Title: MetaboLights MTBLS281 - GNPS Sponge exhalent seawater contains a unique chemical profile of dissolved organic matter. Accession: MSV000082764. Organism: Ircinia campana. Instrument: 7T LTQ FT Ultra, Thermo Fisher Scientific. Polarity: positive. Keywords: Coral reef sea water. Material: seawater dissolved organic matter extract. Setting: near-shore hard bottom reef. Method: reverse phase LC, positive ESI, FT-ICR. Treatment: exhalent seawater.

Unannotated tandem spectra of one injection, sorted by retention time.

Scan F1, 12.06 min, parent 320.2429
302.0977 22
278.1786 68
260.1920 75
218.1307 17
216.1628 100
174.0383 15
158.1005 6
156.1019 37

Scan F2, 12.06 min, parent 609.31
600.6760 8
599.9432 12
592.0851 38
591.1364 100
590.3325 7
573.9761 14
573.0981 12
565.2241 19
563.3099 13
550.2838 8
547.1625 7
434.2788 7
433.2152 14
389.3442 21

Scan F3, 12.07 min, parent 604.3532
595.9036 8
588.0806 100
587.0934 81
570.1671 5
569.2278 11
562.1326 5
560.8383 9
560.1807 5
559.0987 7
550.9849 6
544.1741 5
543.3073 6
523.3340 6
239.0131 6

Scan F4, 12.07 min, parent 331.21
314.0710 12
313.0442 100
303.0190 6
299.0590 9
295.0898 9
287.0746 12
285.1243 18
273.2955 5
272.1783 5
271.1829 6
269.1527 5
268.0989 6
267.0579 7
257.1455 5

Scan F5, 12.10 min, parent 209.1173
193.9953 6
192.1070 9
190.9691 100
180.9724 15
173.1396 7
167.1356 15
164.9956 9
163.0114 21
153.0298 5
151.0607 8
148.9874 15
137.0791 4
134.9794 5
121.1286 4

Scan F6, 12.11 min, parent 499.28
482.1895 31
481.1065 100
470.9890 6
467.1299 5
464.1529 6
463.3073 15
456.3987 16
455.2335 40
453.0947 9
437.0832 5
436.0432 5
410.3055 5
409.2600 15

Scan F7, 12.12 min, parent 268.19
251.0737 27
250.0261 100
240.1671 15
232.0230 21
226.1660 8
225.0467 5
224.1216 8
223.0597 57
222.0404 10
208.0818 15
205.0665 10
165.0397 6
164.1400 13
150.1817 6

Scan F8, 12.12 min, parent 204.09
187.1812 4
185.9461 100
175.9864 7
167.9371 21
162.0580 10
144.0459 5
137.9020 9
125.9089 42

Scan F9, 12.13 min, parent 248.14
231.0118 14
230.0382 87
227.0267 6
220.0333 13
206.1588 8
204.1629 8
203.0167 6
202.1079 9
188.1360 6
186.0722 5
179.9909 100
179.1447 7
178.0106 24
152.0027 7

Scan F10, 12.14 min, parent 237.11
218.9917 100
209.1067 10
195.0374 9
193.0808 5
192.0718 5
191.0416 65
181.0424 5
178.9684 4
177.9017 4
177.0111 8
149.1870 7
147.0619 8
123.0706 4

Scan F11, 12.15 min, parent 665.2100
656.3586 10
648.2570 25
647.1564 100
646.3792 34
630.2148 11
628.8771 13
628.0993 9
622.3263 11
621.2938 47
620.3010 10
619.0324 10
603.2003 9
573.0448 13
565.4217 8

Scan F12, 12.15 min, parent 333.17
315.9730 13
315.0273 100
305.1358 5
301.0011 4
296.9864 12
291.2664 5
288.2541 7
287.1254 21
273.0786 6
271.1210 5
255.0901 5
